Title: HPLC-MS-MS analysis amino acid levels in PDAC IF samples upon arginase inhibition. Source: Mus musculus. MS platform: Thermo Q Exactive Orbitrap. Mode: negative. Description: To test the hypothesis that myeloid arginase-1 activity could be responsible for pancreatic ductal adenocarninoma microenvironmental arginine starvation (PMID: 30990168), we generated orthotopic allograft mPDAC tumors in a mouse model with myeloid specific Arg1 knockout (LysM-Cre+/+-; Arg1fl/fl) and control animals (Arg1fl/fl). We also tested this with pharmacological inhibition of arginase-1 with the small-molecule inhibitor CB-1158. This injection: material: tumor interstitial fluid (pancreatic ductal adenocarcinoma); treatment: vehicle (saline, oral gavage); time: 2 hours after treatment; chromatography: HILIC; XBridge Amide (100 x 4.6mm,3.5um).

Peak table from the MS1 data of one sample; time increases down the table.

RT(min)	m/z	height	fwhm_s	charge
5.77	331.264	3.8e4	20	-
5.77	192.023	3.8e4	26	-
5.77	305.249	3.5e4	27	-
5.77	417.352	3.4e4	12	-
5.77	308.100	3.3e4	7	-
5.77	100.040	3.3e4	11	-
5.77	401.311	3.0e4	10	-
5.77	229.048	3.0e4	10	-
5.77	284.056	2.9e4	7	-
5.77	291.036	2.9e4	9	-
5.77	417.293	2.8e4	22	-
5.77	415.307	2.7e4	16	-
5.77	267.072	2.4e4	22	-
5.77	243.124	2.4e4	7	-
5.77	420.331	2.3e4	11	-
5.77	215.093	2.3e4	14	-
5.77	147.045	2.3e4	10	-
5.77	120.020	2.0e4	10	-
5.79	369.229	4.9e5	22	1
5.79	165.056	3.6e5	11	1
5.79	200.129	3.1e5	10	1
5.79	211.134	1.1e5	13	-
5.79	320.175	9.3e4	9	-
5.79	221.067	8.0e4	19	-
5.79	300.200	7.9e4	9	-
5.79	339.072	6.5e4	9	-
5.79	228.051	6.3e4	10	-
5.79	306.159	5.9e4	9	-
5.79	147.066	5.8e4	14	-
5.79	357.130	4.5e4	6	-
5.79	196.994	3.9e4	23	-
5.79	160.908	3.2e4	23	-
5.79	322.172	2.9e4	6	-
5.79	119.031	2.8e4	36	-
5.79	261.026	2.6e4	10	-
5.79	121.014	2.0e4	19	-
5.79	106.041	1.9e4	9	-
5.81	480.310	7.2e5	7	1
5.81	257.078	8.0e4	13	-
5.81	141.011	7.8e4	49	-
5.81	359.292	7.1e4	7	-
5.81	331.115	7.0e4	7	-
5.81	149.024	6.6e4	13	-
5.81	141.013	6.3e4	32	-
5.81	207.051	6.1e4	16	-
5.81	317.100	3.0e4	9	-
5.81	201.113	2.5e4	19	-
5.81	141.024	2.5e4	6	-
5.81	232.979	2.4e4	19	-
5.81	143.054	2.0e4	23	-
5.86	157.087	3.7e5	16	-
5.86	91.030	2.4e5	39	-
5.86	476.278	1.8e5	10	1
5.86	478.294	1.7e5	9	1
5.86	298.185	1.4e5	6	-
5.86	189.004	9.1e4	14	-
5.86	179.035	9.0e4	11	-
5.86	371.157	6.8e4	13	-
5.86	211.072	6.8e4	16	-
5.86	231.124	4.1e4	13	-
5.86	177.165	4.1e4	6	-
5.86	337.004	3.5e4	9	-
5.86	345.156	3.2e4	9	-
5.86	434.266	3.2e4	43	-
5.89	452.279	5.6e5	7	1
5.89	353.234	3.7e5	9	1
5.89	198.114	2.2e5	10	-
5.89	287.089	1.1e5	11	-
5.89	151.040	8.6e4	19	-
5.89	151.051	8.0e4	14	-
5.89	363.120	3.3e4	6	-
5.89	473.219	3.3e4	17	-
5.89	180.038	2.7e4	39	-
5.89	163.040	2.1e4	7	-
5.89	295.228	1.9e4	17	-
5.91	295.046	1.0e5	10	-
5.91	156.998	8.6e4	9	-
5.91	185.082	8.2e4	22	-
5.91	228.160	7.7e4	9	-
5.91	185.075	7.0e4	14	-
5.91	415.140	3.9e4	6	-
5.91	199.098	3.6e4	30	-
5.91	159.939	3.3e4	20	-
5.91	117.929	2.3e4	7	-
5.93	353.111	2.2e5	9	1
5.93	285.036	1.9e5	12	-
5.93	304.079	1.5e5	14	-
5.93	110.988	1.3e5	7	-
5.93	178.067	1.0e5	17	-
5.93	229.144	1.0e5	9	-
5.93	357.142	9.9e4	10	-
5.93	211.827	8.2e4	20	-
5.93	113.036	3.5e4	23	-
5.93	284.089	3.0e4	7	-
5.93	200.003	2.9e4	13	-
5.93	342.095	2.9e4	10	-
5.93	315.254	2.3e4	20	-
5.96	150.056	1.0e5	10	-
5.96	111.034	1.0e5	6	-
5.96	111.014	9.0e4	13	-
5.96	111.027	7.8e4	12	-
5.96	309.207	7.6e4	14	-
5.96	261.003	6.5e4	6	-
5.96	245.029	4.7e4	6	-
5.96	123.056	3.4e4	52	-
5.96	322.988	3.3e4	6	-
5.96	186.114	2.9e4	29	-
5.96	168.914	2.7e4	10	-
5.98	112.017	4.2e5	12	-
5.98	193.023	3.0e5	12	-
5.98	146.997	2.4e5	10	-
5.98	208.996	2.1e5	12	-
5.98	184.953	1.0e5	12	-
5.98	148.994	9.7e4	9	-
5.98	269.009	9.1e4	9	-
5.98	168.979	8.2e4	12	-
5.98	297.207	5.1e4	10	-
5.98	186.950	4.1e4	9	-
5.98	230.900	3.6e4	7	-
5.98	307.264	2.5e4	17	-
6.01	192.944	3.2e5	9	-
6.01	190.946	3.2e5	9	-
6.01	273.053	5.5e4	7	-
6.01	228.902	3.2e4	6	-
6.03	136.878	1.2e5	12	-
6.03	138.876	1.1e5	12	-
6.03	279.946	6.7e4	14	-
6.03	198.799	5.9e4	7	-
6.03	160.922	5.4e4	13	-
6.03	61.020	5.1e4	12	-
6.03	91.055	5.1e4	12	-
6.03	254.947	4.9e4	13	-
6.03	184.823	4.6e4	7	-
6.03	270.738	3.9e4	12	-
6.03	170.976	3.3e4	7	-
6.03	196.801	3.2e4	7	-
6.03	114.921	2.6e4	10	-
6.06	204.067	2.1e5	10	-
6.06	285.207	1.7e5	10	-
6.06	169.850	1.5e5	16	-
6.06	167.852	1.2e5	16	-
6.06	266.741	1.2e5	16	-
6.06	268.739	1.1e5	14	-
6.06	222.765	1.1e5	13	-
6.06	182.825	1.1e5	9	-
6.06	154.849	1.0e5	12	-
6.06	152.851	9.3e4	13	-
6.06	110.978	7.8e4	9	-
6.06	319.005	7.5e4	6	-
6.06	236.093	6.5e4	12	-
6.06	171.848	5.6e4	14	-
6.06	180.813	5.3e4	19	-
6.06	180.827	5.0e4	7	-
6.06	275.055	5.0e4	6	-
6.06	281.944	5.0e4	14	-
6.06	264.742	4.0e4	14	-
6.06	140.873	3.6e4	12	-
6.08	329.138	1.4e5	7	-
6.08	255.965	1.0e5	9	-
6.08	78.917	9.8e4	10	-
6.08	253.967	9.1e4	12	-
6.08	228.954	8.2e4	9	-
6.08	215.825	8.0e4	17	-
6.08	224.763	7.9e4	13	-
6.08	286.066	7.5e4	9	-
6.08	254.919	7.4e4	13	-
6.08	226.956	6.9e4	10	-
6.08	162.920	6.2e4	10	-
6.08	178.894	5.5e4	16	-
6.08	296.929	5.2e4	10	-
6.08	220.767	4.9e4	14	-
6.08	176.896	4.9e4	14	-
6.08	235.034	4.5e4	19	-
6.08	132.075	4.2e4	12	-
6.08	140.987	3.8e4	26	-
6.08	115.015	2.8e4	7	-
6.08	141.062	2.6e4	30	-
6.10	166.051	5.2e5	10	1
6.10	269.962	1.9e5	12	-
6.10	467.302	1.7e5	9	1
6.10	271.960	1.6e5	12	-
6.10	254.882	1.6e5	10	-
6.10	266.161	1.6e5	10	-
6.10	213.826	1.2e5	19	-
6.10	285.111	8.5e4	7	-
6.10	218.952	8.4e4	14	-
6.10	216.954	8.1e4	13	-
6.10	288.064	7.6e4	7	-
6.10	176.905	6.4e4	12	-
6.10	242.117	5.4e4	9	-
6.10	174.907	5.3e4	13	-
6.10	295.192	5.3e4	12	-
6.10	174.056	5.1e4	6	-
6.10	286.978	3.9e4	9	-
6.10	138.056	3.9e4	43	-
6.10	130.066	2.6e4	6	-
6.10	157.044	2.0e4	22	-
6.13	178.815	1.1e5	20	-
6.13	140.919	6.3e4	6	-
6.13	181.087	3.6e4	7	-
6.15	136.892	4.2e5	6	-
6.15	261.044	4.0e5	6	-
6.15	283.192	2.6e5	7	1
6.15	165.019	2.2e5	7	-
6.15	135.895	1.4e5	7	-
6.15	127.040	1.1e5	22	-
6.15	128.018	9.7e4	9	-
6.15	142.917	8.0e4	7	-
6.15	176.817	8.0e4	19	-
6.15	180.038	3.0e4	9	-
6.15	155.072	2.8e4	10	-
6.17	202.109	6.6e5	7	1
6.17	119.017	6.4e5	83	1
6.17	179.038	5.8e5	72	1
6.17	206.082	5.5e5	7	1
6.17	405.205	4.9e5	6	-
6.17	216.110	1.4e5	7	-
6.17	407.202	1.2e5	6	-
6.17	487.148	1.1e5	9	-
6.17	281.176	1.1e5	7	-
6.17	203.129	6.8e4	7	-
6.17	96.970	6.4e4	7	-
6.17	214.145	6.1e4	11	-
6.17	138.988	5.0e4	24	-
6.17	120.017	4.1e4	17	-
6.17	112.999	3.6e4	22	-
6.17	311.186	3.5e4	7	-
6.17	165.838	3.0e4	7	-
6.17	201.113	3.0e4	16	-
6.20	241.031	1.1e5	19	-
6.20	293.176	6.5e4	9	-
6.20	271.191	4.5e4	9	-
6.20	242.007	4.1e4	10	-
6.20	380.099	4.0e4	6	-
6.20	142.015	3.3e4	48	-
6.20	391.978	3.0e4	9	-
6.20	199.098	2.3e4	13	-
6.22	290.063	1.8e5	7	-
6.22	313.120	9.9e4	10	-
6.22	245.093	9.7e4	7	-
6.22	220.996	9.4e4	50	-
6.22	276.106	7.2e4	9	-
6.22	210.018	6.8e4	13	-
6.22	298.070	6.7e4	7	-
6.22	129.030	6.6e4	11	-
6.22	163.018	6.3e4	10	-
6.22	274.020	5.5e4	7	-
6.22	184.062	4.8e4	9	-
6.22	249.186	3.3e4	7	-
6.22	141.079	2.7e4	14	-
6.22	136.007	2.6e4	7	-
6.25	100.004	3.2e5	16	-
6.25	393.278	1.8e5	7	-
6.25	192.067	1.7e5	10	-
6.25	175.001	1.4e5	16	-
6.25	155.012	1.1e5	9	-
6.25	383.003	7.9e4	10	-
6.25	163.040	7.8e4	9	-
6.25	323.089	7.6e4	9	-
6.25	156.985	6.3e4	17	-
6.25	210.972	5.6e4	6	-
6.25	257.041	5.5e4	16	-
6.25	395.275	5.4e4	9	-
6.25	202.987	5.1e4	30	-
6.25	209.020	4.8e4	23	-
6.25	337.070	4.5e4	6	-
6.25	126.056	3.9e4	36	-
6.25	300.922	3.7e4	31	-
6.25	203.104	3.7e4	7	-
6.25	127.051	3.6e4	56	-
6.25	187.061	3.1e4	14	-
6.25	185.046	3.1e4	9	-
6.25	159.030	3.1e4	6	-
6.25	305.249	3.1e4	17	-
6.25	159.992	3.0e4	55	-
6.25	311.169	2.6e4	17	-
6.25	140.956	2.5e4	16	-
6.25	156.919	2.2e4	13	-
6.27	173.005	3.5e5	16	-
6.27	135.971	3.0e5	24	-
6.27	219.015	2.7e5	11	-
6.27	112.986	2.5e5	17	-
6.27	183.007	1.9e5	10	1
6.27	165.056	1.7e5	16	-
6.27	315.084	1.4e5	7	-
6.27	209.999	1.4e5	10	-
6.27	225.028	1.2e5	9	-
6.27	174.041	1.2e5	20	-
6.27	277.020	7.7e4	7	-
6.27	323.044	7.6e4	7	-
6.27	144.030	7.5e4	21	-
6.27	255.091	7.3e4	6	-
6.27	169.027	6.3e4	7	-
6.27	269.176	6.3e4	9	-
6.27	241.012	6.1e4	16	-
6.27	227.025	5.3e4	11	-
6.27	180.088	4.4e4	57	-
6.27	138.094	3.3e4	23	-
6.27	188.020	3.1e4	10	-
6.27	162.077	2.6e4	16	-
6.29	149.028	5.6e5	9	-
6.29	72.993	5.5e5	14	-
6.29	208.002	4.9e5	10	-
6.29	154.045	3.2e5	7	-
6.29	126.905	3.2e5	16	-
6.29	167.878	1.5e5	32	-
6.29	250.982	1.1e5	13	-
6.29	378.242	9.4e4	9	-
6.29	146.986	7.3e4	11	-
6.29	210.973	7.3e4	19	-
6.29	103.004	6.8e4	11	-
6.29	184.098	6.2e4	10	-
6.29	210.975	5.9e4	11	-
6.29	182.023	5.6e4	9	-
6.29	61.020	5.0e4	11	-
6.29	180.034	4.9e4	6	-
6.29	233.155	4.1e4	36	-
6.29	209.934	4.0e4	14	-
6.29	309.102	3.9e4	6	-
6.29	126.020	3.4e4	33	-
6.29	476.183	3.0e4	7	-
6.32	172.958	4.0e5	10	-
6.32	122.976	3.6e5	13	-
6.32	71.050	2.9e5	9	-
6.32	210.932	1.5e5	20	-
6.32	305.088	1.5e5	11	-
6.32	143.071	1.4e5	24	-
6.32	232.925	8.8e4	10	-
6.32	196.995	7.9e4	9	-
6.32	407.281	7.4e4	7	-
6.32	286.912	6.5e4	9	-
6.32	117.997	5.9e4	7	-
6.32	352.946	4.6e4	23	-
6.32	252.979	4.6e4	9	-
6.32	346.115	4.1e4	9	-
6.32	193.072	3.6e4	9	-
6.32	191.115	3.3e4	6	-
6.32	168.914	2.8e4	11	-
6.32	110.036	2.7e4	19	-
6.34	172.098	6.0e5	10	-
6.34	261.134	2.3e5	7	-
6.34	159.066	1.5e5	10	-
6.34	161.082	1.1e5	13	-
6.34	377.114	1.1e5	6	-
6.34	132.954	7.3e4	19	-
6.34	232.979	6.7e4	9	-
6.34	309.171	6.5e4	7	-
6.34	220.065	5.7e4	6	-
6.34	166.984	3.2e4	24	-
6.34	148.062	2.3e4	11	-
6.37	90.019	5.6e5	9	-
6.37	309.083	4.9e5	10	1
6.37	293.055	3.9e5	7	1
6.37	125.024	3.0e5	9	-
6.37	208.996	2.3e5	30	-
6.37	144.967	2.0e5	10	-
6.37	257.078	1.8e5	9	-
6.37	203.093	1.7e5	9	-
6.37	352.068	1.6e5	9	-
6.37	345.094	1.5e5	6	-
6.37	225.044	1.3e5	7	-
6.37	308.099	1.1e5	16	-
6.37	260.041	1.1e5	9	-
6.37	127.897	9.1e4	33	-
6.37	208.999	8.2e4	27	-
6.37	323.099	7.6e4	6	-
6.37	199.012	7.2e4	14	-
6.37	317.099	6.7e4	7	-
6.37	134.061	6.4e4	7	-
6.37	119.046	6.1e4	7	-
6.37	130.033	5.2e4	9	-
6.37	182.997	4.4e4	6	-
6.37	112.004	4.1e4	29	-
6.37	176.843	3.2e4	7	-
6.37	119.039	2.5e4	10	-
6.39	123.902	5.7e5	34	-
6.39	133.051	5.5e5	9	1
6.39	124.988	4.3e5	22	-
6.39	169.012	2.5e5	13	-
6.39	125.900	2.0e5	32	-
6.39	197.007	2.0e5	7	-
6.39	264.035	1.5e5	9	-
6.39	160.941	1.4e5	10	-
6.39	172.025	1.1e5	23	-
6.39	212.981	8.3e4	7	-
6.39	84.009	8.1e4	24	-
6.39	87.094	6.9e4	6	-
6.39	209.068	6.0e4	27	-
6.39	146.965	5.9e4	7	-
6.39	87.004	5.7e4	10	-
6.39	307.067	4.4e4	14	-
6.39	87.016	4.1e4	9	-
6.41	184.986	2.0e5	14	-
6.41	282.046	1.3e5	7	-
6.41	197.032	1.1e5	10	-
6.41	257.176	1.0e5	13	-
6.41	288.036	1.0e5	11	-
6.41	370.078	9.9e4	9	-
6.41	244.998	9.2e4	11	-
6.41	156.030	9.1e4	33	-
